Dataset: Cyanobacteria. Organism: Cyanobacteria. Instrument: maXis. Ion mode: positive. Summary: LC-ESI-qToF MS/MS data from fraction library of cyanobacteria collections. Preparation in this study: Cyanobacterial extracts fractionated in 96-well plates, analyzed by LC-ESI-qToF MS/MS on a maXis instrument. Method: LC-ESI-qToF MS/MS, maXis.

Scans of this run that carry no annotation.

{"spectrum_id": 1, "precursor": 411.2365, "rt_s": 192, "peaks": [[165.091, 7.8], [207.039, 6.9], [236.132, 7.5], [237.127, 6.8], [238.084, 7.0], [249.146, 8.7], [265.142, 11.3], [271.112, 6.7], [318.182, 9.2], [325.108, 6.7], [333.071, 8.3], [333.120, 6.8], [333.203, 10.1], [365.192, 25.2], [366.200, 8.9], [409.212, 9.0], [409.259, 9.0], [411.234, 100.0]]}

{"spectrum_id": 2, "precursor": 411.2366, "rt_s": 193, "peaks": [[153.050, 5.1], [159.122, 4.8], [209.116, 5.8], [217.117, 7.3], [237.155, 6.1], [243.097, 4.6], [249.145, 12.1], [264.203, 4.6], [279.123, 5.2], [318.179, 10.9], [331.125, 5.4], [335.185, 8.1], [365.192, 28.1], [366.202, 8.2], [391.209, 4.8], [393.237, 5.3], [409.220, 4.8], [411.236, 100.0]]}

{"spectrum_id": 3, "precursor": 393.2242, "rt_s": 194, "peaks": [[119.873, 9.1], [131.043, 9.6], [148.988, 8.4], [149.022, 15.1], [163.073, 10.0], [165.184, 8.9], [181.120, 9.3], [193.100, 10.7], [226.076, 9.4], [245.106, 9.3], [262.162, 9.1], [267.121, 23.9], [289.176, 8.6], [305.153, 11.7], [351.145, 9.1], [391.209, 11.3], [391.220, 17.7], [393.226, 100.0]]}

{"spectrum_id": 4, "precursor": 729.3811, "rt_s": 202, "peaks": [[203.105, 8.8], [207.098, 10.6], [211.070, 9.0], [217.084, 8.5], [223.062, 8.1], [229.081, 28.1], [230.079, 9.9], [343.150, 10.0], [363.217, 8.8], [365.194, 18.3], [371.178, 8.9], [387.173, 100.0], [388.177, 16.6], [389.189, 12.5], [390.165, 8.8], [391.213, 11.2], [393.216, 12.6], [405.178, 8.7]]}

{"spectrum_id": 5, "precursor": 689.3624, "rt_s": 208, "peaks": [[84.902, 11.5], [207.095, 26.3], [222.120, 12.6], [247.129, 18.2], [301.141, 36.2], [319.147, 12.5], [329.144, 15.6], [332.195, 16.0], [347.183, 100.0], [348.181, 27.9], [349.163, 23.3], [349.195, 71.3], [350.205, 20.9], [363.185, 11.9], [365.193, 79.8], [366.191, 14.8], [367.191, 13.4], [385.239, 12.3]]}

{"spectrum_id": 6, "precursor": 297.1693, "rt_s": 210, "peaks": [[116.009, 7.6], [152.119, 8.2], [169.101, 9.4], [173.096, 11.8], [174.100, 9.1], [179.961, 9.1], [183.135, 11.2], [204.141, 7.4], [211.065, 8.6], [227.140, 11.9], [237.164, 12.6], [240.983, 7.7], [247.136, 8.3], [255.070, 7.7], [277.182, 8.0], [279.195, 7.9], [280.039, 11.9], [297.167, 100.0]]}

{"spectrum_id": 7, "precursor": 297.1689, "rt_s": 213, "peaks": [[121.100, 4.2], [131.083, 3.4], [133.102, 3.9], [155.069, 5.3], [163.119, 3.6], [174.079, 3.2], [193.100, 3.2], [209.062, 3.3], [222.120, 4.6], [229.082, 3.4], [243.175, 4.6], [257.244, 4.0], [277.215, 5.9], [279.193, 22.3], [280.196, 4.1], [281.191, 3.5], [295.156, 5.8], [297.167, 100.0]]}

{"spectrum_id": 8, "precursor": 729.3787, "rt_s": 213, "peaks": [[151.032, 7.3], [155.143, 5.5], [191.066, 9.4], [207.095, 7.7], [231.100, 9.7], [247.131, 12.8], [251.097, 7.3], [303.116, 6.3], [325.142, 7.4], [343.152, 17.5], [347.183, 6.2], [365.190, 19.0], [366.199, 8.7], [387.157, 6.9], [387.219, 6.9], [389.193, 100.0], [390.201, 7.7], [516.297, 6.2]]}

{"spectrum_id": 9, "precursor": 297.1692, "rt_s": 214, "peaks": [[117.070, 8.5], [120.980, 5.3], [121.102, 4.8], [123.102, 5.3], [143.022, 5.2], [149.044, 4.7], [160.119, 5.3], [161.142, 5.5], [167.115, 5.1], [179.965, 4.8], [219.113, 4.7], [221.097, 5.2], [237.159, 5.4], [247.070, 4.9], [252.866, 5.6], [279.198, 19.5], [284.714, 5.2], [297.166, 100.0]]}

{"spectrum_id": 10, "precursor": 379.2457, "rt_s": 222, "peaks": [[95.085, 8.3], [111.009, 9.2], [112.966, 7.7], [221.118, 7.4], [235.127, 13.5], [253.140, 8.6], [254.108, 10.0], [265.142, 12.0], [286.086, 11.2], [290.194, 7.8], [331.187, 8.6], [333.165, 10.0], [334.174, 7.7], [335.132, 12.6], [339.173, 8.4], [377.183, 9.8], [377.228, 42.3], [379.243, 100.0]]}

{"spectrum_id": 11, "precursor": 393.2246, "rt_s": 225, "peaks": [[149.022, 6.8], [191.066, 7.0], [194.086, 7.2], [209.110, 5.5], [235.130, 15.4], [245.113, 12.1], [247.128, 6.0], [249.145, 13.6], [250.155, 16.5], [287.158, 6.3], [291.151, 5.5], [305.134, 7.4], [345.167, 6.2], [347.182, 9.4], [348.187, 6.3], [375.205, 7.4], [391.207, 11.7], [393.224, 100.0]]}

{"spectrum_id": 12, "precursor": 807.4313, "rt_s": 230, "peaks": [[91.053, 3.2], [169.071, 3.9], [226.007, 3.4], [249.143, 4.0], [250.145, 3.4], [279.164, 3.2], [351.172, 3.3], [393.222, 22.4], [394.226, 10.2], [395.177, 3.5], [416.211, 3.3], [437.194, 100.0], [438.194, 31.2], [439.198, 9.2], [440.203, 3.6], [453.164, 5.4], [461.061, 3.5], [804.476, 3.7]]}

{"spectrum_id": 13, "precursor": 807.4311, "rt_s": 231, "peaks": [[235.133, 2.2], [263.825, 2.3], [264.705, 2.5], [361.193, 2.6], [392.247, 3.2], [393.223, 23.3], [394.227, 5.6], [396.195, 2.3], [396.244, 2.8], [415.203, 2.9], [436.309, 2.3], [437.193, 100.0], [437.281, 4.1], [438.198, 33.7], [439.197, 4.7], [440.214, 3.1], [453.166, 4.8], [453.320, 2.2]]}

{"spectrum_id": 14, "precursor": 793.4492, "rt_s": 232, "peaks": [[147.053, 5.0], [227.053, 4.9], [276.126, 5.6], [353.170, 5.8], [377.195, 8.5], [377.228, 14.7], [379.206, 6.2], [379.243, 28.8], [380.246, 13.3], [393.230, 5.1], [401.227, 7.6], [419.235, 4.7], [427.252, 5.1], [435.216, 5.0], [437.194, 100.0], [438.196, 45.4], [439.201, 12.1], [711.359, 5.1]]}

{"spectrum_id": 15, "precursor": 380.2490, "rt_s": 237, "peaks": [[151.084, 23.7], [157.102, 24.1], [161.063, 24.1], [163.006, 24.1], [164.088, 25.1], [179.067, 43.4], [190.059, 24.6], [201.169, 24.6], [219.102, 37.0], [255.153, 24.1], [277.136, 24.1], [287.161, 24.6], [303.131, 34.5], [305.169, 53.7], [317.160, 25.6], [333.161, 30.6], [378.234, 41.4], [380.248, 100.0]]}

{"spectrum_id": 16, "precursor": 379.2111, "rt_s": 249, "peaks": [[135.044, 4.7], [154.098, 5.1], [155.083, 5.4], [181.016, 4.7], [185.054, 5.3], [220.098, 7.8], [221.113, 100.0], [222.118, 13.1], [252.148, 5.2], [271.167, 6.2], [273.151, 4.7], [275.160, 21.1], [309.126, 5.0], [312.959, 4.9], [315.156, 6.2], [333.168, 6.3], [377.230, 6.2], [379.209, 30.5]]}

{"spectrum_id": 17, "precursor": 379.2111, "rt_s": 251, "peaks": [[131.088, 2.5], [149.001, 2.9], [182.115, 2.7], [189.130, 2.5], [198.836, 3.2], [201.124, 3.6], [205.085, 4.3], [209.113, 3.6], [221.114, 100.0], [222.118, 9.9], [223.117, 3.9], [235.136, 3.7], [275.072, 2.6], [275.159, 14.3], [276.168, 3.9], [295.179, 2.7], [315.156, 3.9], [377.230, 3.1]]}

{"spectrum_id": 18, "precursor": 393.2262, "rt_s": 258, "peaks": [[105.035, 11.9], [149.032, 9.0], [149.060, 100.0], [150.064, 27.8], [151.033, 8.7], [165.130, 8.8], [194.125, 9.2], [235.129, 12.5], [249.149, 20.7], [250.151, 11.7], [263.086, 26.3], [272.927, 9.2], [275.156, 11.7], [309.167, 12.8], [348.183, 11.9], [358.248, 9.0], [371.086, 11.2], [391.210, 11.1]]}

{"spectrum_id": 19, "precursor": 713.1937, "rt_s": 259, "peaks": [[119.012, 13.0], [160.995, 9.8], [164.088, 8.6], [191.037, 10.7], [243.048, 10.0], [333.203, 8.8], [338.107, 11.3], [340.197, 9.6], [343.084, 11.5], [345.074, 10.0], [379.210, 10.3], [395.232, 11.7], [397.223, 23.0], [399.076, 100.0], [400.083, 13.6], [405.162, 10.5], [415.206, 11.7], [417.090, 10.9]]}

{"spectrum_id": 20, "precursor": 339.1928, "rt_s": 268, "peaks": [[110.982, 8.6], [129.068, 15.4], [135.082, 9.2], [167.023, 8.8], [168.094, 9.5], [201.127, 8.6], [257.112, 9.3], [261.143, 12.0], [273.184, 21.2], [280.102, 8.8], [291.195, 9.0], [305.212, 20.3], [323.166, 8.6], [328.833, 9.5], [332.144, 12.7], [337.103, 100.0], [337.202, 23.0], [339.190, 35.4]]}

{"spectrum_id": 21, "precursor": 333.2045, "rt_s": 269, "peaks": [[116.997, 3.5], [133.883, 3.6], [135.118, 3.4], [147.053, 3.3], [149.062, 3.8], [150.062, 3.1], [151.077, 3.4], [159.114, 3.2], [204.110, 6.5], [205.082, 5.6], [236.196, 3.1], [251.122, 4.7], [282.108, 4.0], [315.160, 8.5], [316.164, 5.6], [331.135, 5.1], [331.186, 18.8], [333.203, 100.0]]}

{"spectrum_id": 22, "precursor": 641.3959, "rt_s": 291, "peaks": [[205.119, 3.6], [206.125, 3.4], [207.099, 9.5], [209.110, 2.1], [245.150, 3.2], [246.159, 15.2], [247.163, 2.8], [287.161, 12.3], [315.192, 6.6], [316.197, 2.4], [331.186, 2.5], [333.204, 100.0], [334.206, 22.7], [355.184, 3.5]]}

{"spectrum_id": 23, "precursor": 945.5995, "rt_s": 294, "peaks": [[211.064, 34.4], [223.063, 13.2], [229.074, 29.2], [251.094, 16.1], [261.115, 12.3], [279.126, 19.9], [291.125, 63.2], [307.161, 17.4], [309.138, 23.2], [325.166, 18.0], [331.157, 92.1], [332.161, 15.8], [349.168, 100.0], [350.168, 15.1], [367.176, 19.9], [571.331, 12.1], [635.380, 29.1], [641.370, 17.8]]}

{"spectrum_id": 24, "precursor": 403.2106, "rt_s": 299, "peaks": [[133.099, 8.5], [137.094, 9.5], [147.039, 9.9], [159.119, 10.4], [165.045, 14.4], [201.118, 8.9], [203.144, 8.9], [218.095, 9.0], [219.091, 13.4], [275.202, 9.4], [277.101, 11.9], [277.218, 8.5], [278.110, 17.1], [289.079, 8.7], [317.136, 10.2], [325.234, 100.0], [326.230, 10.6], [360.140, 8.9]]}

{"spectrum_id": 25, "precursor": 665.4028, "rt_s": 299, "peaks": [[217.080, 4.4], [227.105, 5.5], [229.080, 20.3], [275.199, 4.9], [297.145, 4.5], [311.161, 6.5], [325.233, 4.2], [333.202, 8.4], [337.173, 24.3], [338.177, 7.9], [355.185, 100.0], [356.188, 16.9], [357.201, 27.7], [358.205, 5.3], [361.200, 4.6], [363.214, 5.1], [365.224, 3.6], [375.213, 6.5]]}

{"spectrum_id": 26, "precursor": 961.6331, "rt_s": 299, "peaks": [[211.064, 22.0], [229.076, 20.1], [251.094, 37.8], [269.105, 19.8], [291.126, 32.1], [331.156, 100.0], [332.164, 22.9], [337.176, 39.3], [338.172, 21.7], [349.166, 65.6], [513.310, 38.7], [553.338, 42.4], [554.342, 24.1], [593.367, 22.7], [601.374, 51.8], [633.397, 51.0], [651.411, 76.4], [652.413, 31.6]]}

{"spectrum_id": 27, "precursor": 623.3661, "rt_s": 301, "peaks": [[207.099, 17.6], [208.103, 8.5], [223.129, 4.6], [247.130, 4.4], [275.199, 4.9], [287.156, 5.4], [293.210, 6.4], [309.204, 10.2], [310.204, 10.3], [315.192, 100.0], [316.195, 23.3], [317.209, 4.5], [325.234, 64.7], [326.242, 6.8], [331.157, 7.8], [333.202, 28.9], [334.207, 18.4], [335.208, 4.3]]}

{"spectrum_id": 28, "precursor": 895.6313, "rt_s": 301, "peaks": [[107.086, 12.1], [153.132, 10.5], [161.137, 10.5], [168.800, 10.5], [257.188, 19.9], [273.188, 19.9], [275.200, 100.0], [276.204, 20.7], [277.216, 29.8], [293.209, 25.9], [294.219, 24.2], [328.245, 10.9], [331.225, 12.1], [336.259, 11.1], [567.413, 10.7], [569.419, 17.9], [576.347, 11.3], [895.644, 23.8]]}

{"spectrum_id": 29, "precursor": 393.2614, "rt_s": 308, "peaks": [[135.042, 9.2], [140.992, 10.9], [149.027, 11.3], [177.085, 9.4], [196.062, 8.8], [213.098, 10.1], [223.073, 8.6], [232.022, 10.3], [239.108, 10.3], [249.145, 14.5], [281.115, 8.8], [292.092, 9.2], [293.212, 9.9], [315.191, 28.1], [326.244, 9.5], [368.186, 10.5], [391.211, 9.4], [393.261, 100.0]]}

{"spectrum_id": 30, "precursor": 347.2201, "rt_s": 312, "peaks": [[135.086, 4.2], [163.079, 4.3], [165.058, 4.1], [191.037, 4.3], [197.050, 4.2], [227.143, 4.7], [229.079, 4.5], [230.126, 7.3], [267.132, 5.4], [269.110, 5.6], [271.128, 4.0], [289.110, 4.2], [303.224, 4.1], [309.196, 4.4], [310.117, 4.4], [327.928, 4.0], [345.204, 15.4], [347.220, 100.0]]}

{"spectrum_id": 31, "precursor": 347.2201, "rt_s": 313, "peaks": [[154.858, 4.5], [158.104, 4.5], [161.104, 3.9], [183.113, 4.8], [209.056, 4.5], [214.110, 4.7], [229.109, 4.7], [232.061, 3.9], [237.060, 4.2], [259.139, 4.6], [259.165, 4.6], [261.063, 4.2], [271.132, 5.9], [283.952, 4.0], [303.189, 4.4], [309.189, 4.6], [345.202, 11.3], [347.219, 100.0]]}

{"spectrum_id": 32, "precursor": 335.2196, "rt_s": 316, "peaks": [[132.996, 8.2], [149.093, 9.4], [165.081, 7.8], [169.012, 7.5], [173.092, 12.6], [183.032, 7.4], [207.092, 9.3], [221.029, 8.6], [247.126, 7.5], [256.101, 7.7], [275.204, 7.4], [278.154, 8.0], [287.158, 12.2], [292.191, 8.9], [315.195, 12.2], [317.209, 8.0], [333.205, 18.8], [335.220, 100.0]]}

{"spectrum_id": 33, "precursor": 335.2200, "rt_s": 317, "peaks": [[119.086, 6.9], [135.116, 6.9], [141.051, 11.1], [145.109, 8.0], [162.984, 8.0], [173.095, 9.3], [181.094, 7.5], [195.101, 12.0], [207.102, 12.4], [225.114, 7.5], [247.128, 10.0], [256.044, 9.8], [258.291, 8.6], [292.068, 7.6], [301.169, 7.0], [308.703, 8.6], [333.202, 50.3], [335.219, 100.0]]}

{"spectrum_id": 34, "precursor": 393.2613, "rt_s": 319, "peaks": [[128.112, 10.4], [128.985, 6.8], [142.055, 8.6], [149.029, 12.9], [187.148, 7.2], [195.135, 7.1], [221.118, 6.9], [233.114, 7.4], [250.048, 7.5], [285.170, 8.0], [337.227, 6.9], [340.671, 10.8], [347.179, 10.0], [349.101, 7.7], [354.177, 6.9], [361.250, 7.1], [391.244, 13.4], [393.259, 100.0]]}

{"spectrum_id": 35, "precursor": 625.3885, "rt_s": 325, "peaks": [[191.069, 16.3], [213.125, 4.9], [231.097, 15.2], [232.102, 8.8], [271.131, 5.3], [293.207, 35.1], [294.212, 12.1], [295.212, 5.5], [309.175, 7.1], [309.207, 7.0], [327.185, 4.9], [339.196, 23.9], [340.200, 6.8], [355.162, 10.0], [357.202, 100.0], [358.206, 34.5], [545.352, 5.5], [625.388, 12.7]]}

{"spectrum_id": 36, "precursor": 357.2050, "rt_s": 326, "peaks": [[121.024, 12.8], [173.092, 21.7], [179.070, 14.6], [190.094, 20.2], [191.067, 90.7], [192.070, 11.5], [213.124, 53.5], [219.098, 17.5], [231.098, 100.0], [232.107, 23.1], [297.142, 12.8], [299.199, 12.0], [309.175, 40.6], [316.228, 13.0], [333.204, 16.5], [339.187, 26.9], [355.159, 11.3], [357.202, 51.9]]}

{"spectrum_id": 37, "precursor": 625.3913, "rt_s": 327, "peaks": [[179.068, 4.2], [191.069, 12.0], [213.123, 10.8], [231.099, 23.4], [293.206, 38.5], [294.212, 4.4], [309.172, 6.1], [327.182, 8.0], [339.192, 8.8], [340.195, 7.7], [355.160, 6.1], [357.204, 100.0], [358.202, 17.2], [359.221, 10.9], [373.172, 5.2], [401.721, 3.7], [579.396, 3.9], [625.386, 5.6]]}

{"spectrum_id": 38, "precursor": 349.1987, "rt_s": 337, "peaks": [[111.079, 6.7], [145.103, 6.2], [149.037, 7.5], [161.099, 6.5], [161.134, 6.9], [163.106, 6.3], [219.140, 7.7], [223.141, 6.2], [237.030, 7.3], [239.088, 9.8], [246.995, 6.3], [268.961, 9.9], [287.131, 6.6], [308.064, 6.3], [336.763, 8.3], [341.098, 6.6], [347.216, 68.5], [349.200, 100.0]]}

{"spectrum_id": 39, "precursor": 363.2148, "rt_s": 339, "peaks": [[141.063, 7.4], [145.100, 8.1], [197.019, 8.1], [207.073, 8.1], [209.113, 7.8], [209.929, 7.8], [211.113, 7.4], [261.860, 7.7], [275.123, 10.4], [279.224, 8.1], [295.203, 7.5], [325.694, 7.7], [342.153, 9.1], [360.220, 7.7], [361.166, 12.9], [361.235, 100.0], [361.326, 8.1], [363.214, 10.9]]}

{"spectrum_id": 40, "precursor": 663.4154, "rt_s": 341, "peaks": [[221.082, 9.3], [239.097, 8.1], [246.083, 6.3], [251.095, 14.2], [288.140, 6.6], [329.134, 6.6], [333.171, 17.6], [336.248, 6.7], [339.251, 7.6], [345.206, 14.5], [349.203, 12.9], [349.235, 11.6], [351.192, 6.5], [365.138, 100.0], [366.135, 21.1], [367.149, 10.3], [464.143, 6.7], [526.719, 8.0]]}

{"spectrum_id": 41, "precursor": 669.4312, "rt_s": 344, "peaks": [[151.040, 15.0], [195.099, 16.2], [206.124, 19.2], [228.106, 14.8], [229.081, 14.6], [230.087, 11.0], [247.128, 13.7], [269.107, 19.8], [302.130, 10.8], [317.212, 17.9], [335.219, 46.6], [339.185, 18.1], [357.202, 100.0], [358.207, 25.5], [359.218, 24.5], [361.231, 14.5], [365.139, 45.1], [366.142, 22.1]]}

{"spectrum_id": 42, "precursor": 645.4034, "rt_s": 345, "peaks": [[135.075, 2.4], [175.108, 8.7], [189.120, 4.0], [207.099, 17.9], [208.098, 4.2], [247.128, 35.3], [248.136, 5.7], [289.178, 5.1], [317.208, 23.6], [318.215, 8.2], [333.179, 4.4], [335.220, 100.0], [336.224, 16.0], [337.208, 3.8], [351.176, 5.0], [352.184, 3.0], [365.134, 4.4], [645.405, 2.8]]}

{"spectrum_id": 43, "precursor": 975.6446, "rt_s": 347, "peaks": [[211.067, 29.6], [223.063, 30.4], [229.077, 26.7], [241.077, 22.2], [251.097, 18.0], [333.170, 100.0], [351.186, 83.3], [352.182, 16.3], [357.207, 19.3], [369.196, 33.7], [423.209, 15.4], [505.276, 34.6], [517.279, 23.5], [545.319, 26.5], [645.400, 46.9], [649.415, 15.4], [664.412, 25.0], [669.433, 22.0]]}

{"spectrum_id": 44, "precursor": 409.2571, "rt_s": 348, "peaks": [[113.097, 2.1], [125.018, 2.1], [139.094, 1.9], [163.075, 1.9], [180.187, 1.4], [193.083, 2.8], [207.100, 2.7], [211.094, 26.1], [212.095, 7.6], [229.074, 2.3], [241.005, 1.5], [249.145, 1.8], [305.169, 1.7], [323.181, 1.7], [335.223, 5.6], [391.248, 8.1], [407.239, 1.5], [409.256, 100.0]]}

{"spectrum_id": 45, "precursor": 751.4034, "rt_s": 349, "peaks": [[193.082, 2.5], [211.092, 13.8], [221.152, 3.7], [361.233, 9.1], [362.234, 4.4], [363.249, 2.1], [365.134, 100.0], [366.137, 26.9], [367.135, 4.5], [391.241, 3.3], [407.242, 2.1], [409.254, 54.0], [410.258, 14.3], [411.258, 3.1], [426.664, 2.0]]}

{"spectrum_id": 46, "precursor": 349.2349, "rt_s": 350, "peaks": [[97.136, 6.0], [147.082, 5.7], [167.999, 5.2], [174.100, 5.6], [211.063, 10.7], [212.025, 5.4], [229.068, 8.6], [249.079, 5.2], [262.188, 5.8], [298.171, 5.4], [308.056, 7.4], [317.043, 5.1], [326.046, 5.8], [326.704, 6.0], [330.190, 5.0], [347.168, 5.2], [347.219, 14.3], [349.234, 100.0]]}

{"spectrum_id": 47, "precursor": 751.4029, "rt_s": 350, "peaks": [[211.094, 22.6], [212.097, 3.3], [221.149, 2.4], [243.097, 2.0], [323.183, 6.2], [361.232, 8.6], [362.232, 8.2], [363.210, 2.0], [363.238, 2.4], [365.136, 100.0], [366.138, 23.3], [367.141, 10.3], [368.137, 2.2], [391.242, 3.3], [409.255, 56.5], [410.260, 15.4], [411.267, 2.4]]}

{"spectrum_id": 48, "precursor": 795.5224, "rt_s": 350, "peaks": [[125.023, 3.8], [181.021, 3.8], [198.904, 3.8], [211.096, 31.5], [212.098, 6.1], [213.104, 4.5], [270.140, 4.0], [323.187, 6.5], [364.240, 4.1], [365.139, 7.3], [391.243, 6.7], [393.261, 4.1], [408.257, 4.3], [409.256, 100.0], [410.258, 14.5], [411.264, 3.9], [484.133, 4.1], [624.291, 3.8]]}

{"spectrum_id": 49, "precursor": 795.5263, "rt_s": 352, "peaks": [[157.063, 9.5], [194.844, 9.9], [199.033, 9.1], [211.094, 29.4], [220.926, 9.7], [269.196, 9.5], [305.171, 9.5], [332.696, 10.7], [365.142, 19.9], [372.084, 9.3], [391.243, 22.5], [409.255, 100.0], [410.258, 52.1], [410.675, 9.5], [411.253, 11.5], [567.676, 9.9], [703.367, 10.3], [759.156, 9.3]]}

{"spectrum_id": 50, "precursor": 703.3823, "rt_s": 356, "peaks": [[243.097, 2.6], [361.235, 33.0], [362.238, 8.6], [365.136, 100.0], [366.139, 24.4]]}

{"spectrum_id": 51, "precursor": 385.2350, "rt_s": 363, "peaks": [[95.050, 9.3], [139.077, 8.9], [145.062, 8.9], [157.080, 8.8], [216.110, 15.5], [255.139, 13.4], [256.144, 9.8], [257.111, 17.7], [275.197, 10.7], [283.035, 10.3], [285.140, 12.0], [297.147, 17.7], [298.151, 11.2], [307.204, 12.0], [327.669, 9.6], [365.205, 17.4], [383.219, 32.9], [385.236, 100.0]]}

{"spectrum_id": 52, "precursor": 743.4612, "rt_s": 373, "peaks": [[148.054, 7.3], [159.114, 7.4], [260.923, 7.3], [273.069, 8.1], [279.162, 8.1], [292.218, 6.8], [337.070, 7.6], [361.233, 88.3], [362.237, 18.9], [363.098, 6.8], [385.232, 14.4], [405.224, 100.0], [406.228, 36.2], [407.220, 11.4], [407.278, 8.3], [409.258, 7.1], [555.343, 7.4], [741.433, 8.1]]}

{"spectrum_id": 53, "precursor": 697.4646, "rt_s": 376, "peaks": [[263.161, 2.3], [359.219, 4.4], [361.235, 100.0], [362.236, 29.0], [363.249, 10.2], [383.221, 2.1]]}

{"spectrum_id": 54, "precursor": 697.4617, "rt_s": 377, "peaks": [[165.015, 4.4], [257.108, 6.5], [258.288, 4.6], [263.160, 4.6], [291.168, 5.5], [359.215, 8.4], [360.219, 4.6], [361.234, 100.0], [362.235, 21.0], [363.249, 28.9], [381.122, 5.2], [383.219, 10.1], [394.114, 4.3], [399.212, 4.4], [417.209, 5.5], [419.195, 4.3], [637.358, 4.6], [695.346, 6.4]]}

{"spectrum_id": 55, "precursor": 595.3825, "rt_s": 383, "peaks": [[113.052, 8.4], [133.046, 10.0], [143.084, 8.2], [155.112, 8.7], [232.140, 7.7], [246.057, 9.5], [259.289, 7.7], [263.098, 9.9], [279.123, 8.7], [283.121, 8.7], [327.229, 8.5], [329.162, 7.5], [409.242, 8.0], [425.665, 8.2], [467.480, 8.2], [538.294, 13.7], [566.305, 7.7], [595.380, 100.0]]}

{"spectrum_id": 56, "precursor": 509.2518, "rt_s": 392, "peaks": [[133.092, 7.0], [135.114, 6.7], [157.110, 5.9], [163.113, 6.7], [166.935, 6.7], [177.112, 7.0], [220.942, 6.2], [229.074, 6.9], [288.926, 7.4], [302.133, 7.3], [323.213, 6.1], [335.278, 8.5], [340.168, 7.0], [462.956, 7.8], [470.208, 6.2], [493.337, 6.6], [507.329, 31.1], [509.252, 100.0]]}

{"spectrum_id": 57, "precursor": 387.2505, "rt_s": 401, "peaks": [[134.986, 8.3], [175.071, 8.4], [190.032, 7.4], [217.080, 7.4], [225.236, 8.3], [245.113, 14.7], [252.145, 9.2], [257.113, 18.0], [273.109, 8.3], [278.214, 8.4], [325.235, 8.6], [331.173, 8.7], [345.075, 7.8], [353.683, 8.4], [384.716, 8.1], [385.244, 8.4], [385.294, 11.2], [387.248, 100.0]]}

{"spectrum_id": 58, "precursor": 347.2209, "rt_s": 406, "peaks": [[179.101, 4.1], [180.113, 4.0], [219.137, 11.3], [221.115, 25.8], [222.119, 4.2], [223.134, 5.9], [235.130, 7.3], [259.165, 4.6], [260.174, 100.0], [261.177, 12.7], [262.180, 3.8], [270.316, 3.6], [292.166, 9.9], [293.168, 3.9], [329.210, 5.0], [345.205, 4.8], [345.243, 3.5], [347.217, 26.7]]}

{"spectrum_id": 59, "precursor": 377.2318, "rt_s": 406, "peaks": [[199.052, 9.8], [221.106, 16.4], [224.070, 9.1], [232.109, 12.3], [237.136, 13.2], [259.129, 9.4], [259.158, 10.4], [260.088, 9.6], [271.896, 10.6], [301.137, 9.6], [306.201, 9.1], [323.170, 11.1], [326.664, 9.8], [331.227, 9.6], [332.215, 9.4], [363.134, 10.4], [375.119, 18.9], [375.247, 100.0]]}

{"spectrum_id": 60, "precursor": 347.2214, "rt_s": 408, "peaks": [[133.061, 3.5], [173.095, 3.8], [209.116, 8.2], [210.119, 4.8], [219.135, 12.1], [220.143, 7.5], [221.114, 100.0], [222.119, 11.6], [259.168, 5.2], [260.175, 97.8], [261.146, 4.6], [261.178, 9.4], [292.163, 5.0], [301.177, 35.6], [302.182, 7.9], [329.207, 5.2], [330.211, 3.3], [347.220, 54.7]]}

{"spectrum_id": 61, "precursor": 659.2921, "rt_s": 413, "peaks": [[220.139, 13.2], [247.133, 8.9], [311.215, 8.6], [331.180, 10.3], [332.251, 9.4], [334.145, 8.4], [335.217, 100.0], [336.221, 31.1], [337.094, 11.7], [337.212, 11.3], [347.218, 26.5], [367.114, 8.4], [439.198, 8.6], [513.190, 8.8], [515.329, 7.9], [538.287, 8.4], [657.380, 9.6], [659.289, 47.8]]}

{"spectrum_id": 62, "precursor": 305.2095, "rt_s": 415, "peaks": [[105.071, 6.5], [109.102, 6.2], [119.086, 13.4], [133.100, 7.4], [135.113, 7.6], [147.118, 24.3], [149.130, 8.6], [158.102, 6.3], [163.114, 6.3], [193.120, 6.4], [203.142, 6.9], [219.174, 11.4], [247.204, 7.6], [257.191, 12.2], [275.200, 68.4], [276.206, 8.5], [289.215, 13.7], [305.209, 100.0]]}

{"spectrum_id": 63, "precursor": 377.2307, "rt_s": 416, "peaks": [[194.125, 6.0], [223.135, 12.7], [226.127, 7.3], [248.167, 8.1], [262.156, 6.9], [276.172, 6.0], [279.120, 7.3], [307.266, 6.5], [309.199, 7.3], [319.122, 6.3], [319.194, 6.5], [329.211, 12.4], [337.728, 7.3], [353.163, 6.3], [357.274, 6.6], [366.935, 7.0], [375.258, 6.8], [377.229, 100.0]]}

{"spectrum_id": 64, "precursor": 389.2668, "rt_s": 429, "peaks": [[140.081, 5.3], [150.032, 4.1], [165.133, 4.1], [173.138, 4.9], [196.950, 4.1], [247.722, 4.2], [249.096, 5.1], [309.197, 5.2], [311.209, 3.7], [329.249, 3.7], [348.117, 4.1], [350.200, 3.8], [351.016, 4.7], [365.869, 3.9], [386.286, 4.2], [386.334, 4.0], [387.247, 4.9], [389.267, 100.0]]}

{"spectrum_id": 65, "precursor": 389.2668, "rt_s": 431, "peaks": [[149.020, 1.8], [152.070, 1.8], [171.015, 1.8], [175.113, 1.9], [179.016, 2.0], [199.061, 1.7], [211.116, 1.8], [232.945, 2.0], [236.044, 1.8], [277.106, 2.0], [289.110, 1.7], [300.223, 2.0], [318.913, 2.6], [333.055, 1.8], [365.933, 1.7], [387.256, 3.6], [387.287, 2.2], [389.266, 100.0]]}

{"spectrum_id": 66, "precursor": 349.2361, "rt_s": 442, "peaks": [[135.078, 11.2], [136.081, 2.9], [189.124, 2.8], [220.143, 100.0], [221.113, 3.1], [221.146, 13.7], [231.138, 3.7], [233.152, 5.6], [252.134, 5.3], [260.141, 3.9], [261.146, 55.4], [262.149, 9.1], [291.234, 3.9], [331.224, 5.5], [332.226, 3.9], [347.217, 3.0], [347.254, 2.9], [349.235, 38.0]]}

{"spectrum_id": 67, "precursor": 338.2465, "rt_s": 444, "peaks": [[134.088, 5.2], [139.047, 5.1], [159.089, 5.5], [163.116, 5.5], [171.988, 5.6], [179.082, 5.2], [185.095, 5.5], [208.147, 5.7], [209.118, 4.7], [224.916, 5.4], [235.130, 9.0], [237.130, 5.9], [258.883, 5.5], [263.178, 5.1], [274.109, 6.9], [295.175, 4.9], [314.662, 5.2], [338.245, 100.0]]}

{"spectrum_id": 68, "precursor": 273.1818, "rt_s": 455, "peaks": [[104.999, 6.1], [116.152, 8.5], [139.115, 6.2], [140.970, 9.0], [168.094, 18.7], [187.952, 6.2], [194.196, 9.9], [211.209, 6.8], [212.204, 25.1], [217.193, 7.8], [228.214, 6.1], [229.219, 12.6], [230.218, 70.0], [247.239, 7.0], [251.087, 6.4], [267.171, 8.7], [271.158, 6.2], [273.180, 100.0]]}

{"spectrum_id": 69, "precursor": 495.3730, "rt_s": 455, "peaks": [[159.139, 10.8], [193.082, 12.5], [230.219, 12.4], [248.183, 14.9], [257.196, 17.1], [266.196, 15.3], [267.162, 100.0], [275.200, 11.2], [285.174, 41.4], [286.173, 18.6], [303.181, 30.3], [362.294, 21.9], [362.799, 15.9], [371.299, 22.4], [371.799, 29.7], [372.302, 18.3], [380.300, 15.3], [495.367, 19.7]]}

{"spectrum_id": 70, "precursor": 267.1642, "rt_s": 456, "peaks": [[103.077, 4.8], [107.081, 3.1], [109.097, 2.8], [111.115, 6.9], [117.095, 3.6], [153.122, 3.0], [157.115, 3.0], [180.933, 2.9], [187.180, 3.6], [193.195, 5.5], [200.205, 3.0], [211.205, 14.8], [218.027, 3.5], [229.216, 100.0], [237.124, 3.6], [247.171, 3.4], [247.228, 11.6], [267.163, 10.8]]}

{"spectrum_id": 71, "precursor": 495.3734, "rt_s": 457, "peaks": [[229.214, 20.4], [230.216, 10.1], [243.293, 9.8], [248.189, 20.8], [257.197, 19.0], [266.197, 15.0], [267.162, 100.0], [268.166, 15.6], [285.177, 44.3], [286.174, 13.5], [303.185, 20.1], [362.300, 18.9], [362.802, 14.7], [371.298, 31.5], [371.800, 26.3], [380.301, 12.2], [493.252, 12.5], [495.370, 31.1]]}

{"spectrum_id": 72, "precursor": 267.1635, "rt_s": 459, "peaks": [[95.085, 4.2], [103.078, 5.7], [109.100, 6.4], [117.090, 5.0], [119.891, 5.6], [123.120, 4.7], [127.143, 4.1], [137.134, 4.2], [153.124, 4.1], [193.188, 4.2], [203.139, 4.7], [211.204, 19.2], [229.215, 100.0], [245.138, 4.4], [247.225, 10.3], [256.143, 5.4], [265.191, 5.2], [267.160, 16.4]]}

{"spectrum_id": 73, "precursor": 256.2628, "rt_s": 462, "peaks": [[102.093, 7.7], [105.069, 5.5], [113.059, 6.0], [123.043, 9.2], [139.080, 7.1], [145.060, 6.2], [149.132, 5.5], [177.162, 5.5], [185.963, 6.4], [197.030, 6.0], [202.122, 6.1], [207.173, 5.5], [236.047, 5.4], [237.213, 5.4], [239.053, 5.5], [239.152, 7.7], [254.150, 6.0], [256.264, 100.0]]}

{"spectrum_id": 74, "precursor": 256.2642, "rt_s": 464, "peaks": [[111.120, 5.8], [151.116, 5.4], [161.134, 5.6], [161.992, 5.2], [165.166, 5.8], [167.177, 8.3], [183.097, 4.6], [195.873, 4.9], [209.116, 6.0], [209.151, 5.1], [214.102, 7.3], [214.212, 5.5], [214.918, 4.5], [215.201, 4.5], [228.104, 5.4], [231.901, 5.6], [237.216, 6.4], [256.263, 100.0]]}
